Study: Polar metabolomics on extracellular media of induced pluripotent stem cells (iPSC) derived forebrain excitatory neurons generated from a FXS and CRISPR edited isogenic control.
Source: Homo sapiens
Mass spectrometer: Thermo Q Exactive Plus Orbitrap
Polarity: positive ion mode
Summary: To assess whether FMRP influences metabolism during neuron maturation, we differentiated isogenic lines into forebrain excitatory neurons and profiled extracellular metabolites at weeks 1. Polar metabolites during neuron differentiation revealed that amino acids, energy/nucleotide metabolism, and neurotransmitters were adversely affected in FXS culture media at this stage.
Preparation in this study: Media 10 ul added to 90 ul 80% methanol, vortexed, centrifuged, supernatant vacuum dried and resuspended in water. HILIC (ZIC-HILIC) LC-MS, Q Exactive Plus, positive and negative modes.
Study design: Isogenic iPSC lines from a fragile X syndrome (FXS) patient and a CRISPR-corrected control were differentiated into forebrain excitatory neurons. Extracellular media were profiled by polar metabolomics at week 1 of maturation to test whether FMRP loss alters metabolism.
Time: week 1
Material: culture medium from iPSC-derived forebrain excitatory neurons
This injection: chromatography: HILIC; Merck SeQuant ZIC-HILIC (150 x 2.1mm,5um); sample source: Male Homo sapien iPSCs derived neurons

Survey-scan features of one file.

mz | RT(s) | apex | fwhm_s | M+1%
150.077 | 244 | 2.8e5 | 81 | -
125.107 | 244 | 2.8e5 | 200 | -
155.154 | 244 | 2.7e5 | 100 | -
154.097 | 244 | 2.3e5 | 147 | -
87.056 | 244 | 1.6e5 | 137 | -
405.199 | 244 | 1.2e5 | 84 | -
144.927 | 244 | 1.2e5 | 84 | -
118.082 | 244 | 9.9e4 | 19 | -
377.145 | 244 | 8.7e4 | 22 | -
151.061 | 244 | 7.6e4 | 49 | -
208.133 | 244 | 7.4e4 | 101 | -
185.092 | 244 | 6.6e4 | 33 | -
164.107 | 244 | 5.5e4 | 69 | -
112.040 | 244 | 5.5e4 | 52 | -
252.025 | 244 | 4.4e4 | 38 | -
134.081 | 244 | 4.0e4 | 9 | -
174.077 | 244 | 3.7e4 | 16 | -
112.076 | 246 | 8.1e4 | 75 | -
296.051 | 246 | 4.3e4 | 55 | -
101.060 | 246 | 4.0e4 | 28 | -
106.053 | 247 | 6.3e4 | 55 | -
133.079 | 247 | 4.8e4 | 22 | -
196.108 | 247 | 4.7e4 | 48 | -
170.129 | 247 | 3.8e4 | 12 | -
279.159 | 249 | 1.3e5 | 151 | -
236.091 | 249 | 1.3e5 | 20 | -
151.116 | 249 | 7.3e4 | 19 | -
208.097 | 249 | 5.4e4 | 29 | -
176.082 | 249 | 5.3e4 | 30 | -
130.050 | 249 | 5.3e4 | 58 | -
122.071 | 250 | 4.4e5 | 146 | -
136.087 | 250 | 4.0e5 | 118 | -
137.082 | 250 | 3.1e5 | 100 | -
137.070 | 250 | 1.4e5 | 55 | -
146.060 | 250 | 5.9e4 | 20 | -
163.087 | 250 | 4.9e4 | 51 | -
183.124 | 250 | 4.1e4 | 10 | -
169.097 | 252 | 8.2e4 | 144 | -
246.134 | 252 | 6.6e4 | 51 | -
121.051 | 252 | 3.8e4 | 13 | -
105.074 | 252 | 3.7e4 | 13 | -
144.102 | 253 | 2.2e5 | 143 | -
99.067 | 253 | 8.3e4 | 101 | -
156.981 | 253 | 6.4e4 | 44 | -
144.113 | 253 | 5.6e4 | 48 | -
107.049 | 253 | 4.5e4 | 15 | -
190.086 | 253 | 4.3e4 | 13 | -
326.280 | 253 | 4.3e4 | 10 | -
73.085 | 253 | 4.1e4 | 12 | -
222.149 | 253 | 4.0e4 | 29 | -
240.170 | 253 | 2.9e4 | 7 | -
146.980 | 254 | 4.4e5 | 6 | -
224.114 | 254 | 3.4e5 | 6 | -
156.991 | 254 | 3.2e5 | 6 | -
158.986 | 254 | 1.4e5 | 9 | -
157.989 | 254 | 1.3e5 | 6 | -
203.121 | 254 | 1.2e5 | 59 | -
108.056 | 254 | 7.1e4 | 68 | -
178.131 | 254 | 6.3e4 | 33 | -
212.105 | 254 | 5.4e4 | 28 | -
144.077 | 254 | 4.5e4 | 25 | -
111.044 | 254 | 4.2e4 | 26 | -
194.129 | 254 | 4.2e4 | 13 | -
144.138 | 254 | 4.0e4 | 25 | -
126.078 | 254 | 3.7e4 | 20 | -
164.118 | 254 | 3.2e4 | 16 | -
212.033 | 256 | 1.0e5 | 74 | -
283.165 | 256 | 4.8e4 | 42 | -
112.095 | 256 | 4.1e4 | 12 | -
244.118 | 256 | 2.9e4 | 16 | -
74.061 | 257 | 2.3e5 | 56 | -
257.149 | 257 | 1.5e5 | 29 | -
269.161 | 257 | 5.7e4 | 25 | -
254.175 | 257 | 3.5e4 | 9 | -
153.113 | 257 | 3.4e4 | 17 | -
101.108 | 259 | 1.5e5 | 143 | -
165.077 | 259 | 1.1e5 | 64 | -
141.085 | 259 | 3.9e4 | 43 | -
128.071 | 260 | 4.9e5 | 22 | -
404.121 | 260 | 1.3e5 | 30 | -
118.083 | 260 | 1.2e5 | 7 | -
178.116 | 260 | 7.8e4 | 15 | -
116.082 | 260 | 5.1e4 | 41 | -
169.986 | 260 | 5.1e4 | 52 | -
212.087 | 260 | 4.7e4 | 17 | -
74.099 | 260 | 4.3e4 | 9 | -
164.128 | 260 | 4.2e4 | 23 | -
187.144 | 260 | 3.6e4 | 22 | -
140.038 | 262 | 5.5e4 | 13 | -
244.098 | 263 | 4.4e5 | 22 | 12
98.097 | 263 | 8.1e4 | 55 | -
197.128 | 263 | 5.3e4 | 45 | -
234.918 | 263 | 5.2e4 | 68 | -
219.134 | 263 | 4.5e4 | 14 | -
174.077 | 263 | 4.4e4 | 26 | -
208.119 | 263 | 3.8e4 | 10 | -
188.107 | 263 | 3.1e4 | 9 | -
277.199 | 265 | 2.0e5 | 133 | -
125.090 | 265 | 4.9e4 | 49 | -
129.055 | 265 | 4.7e4 | 32 | -
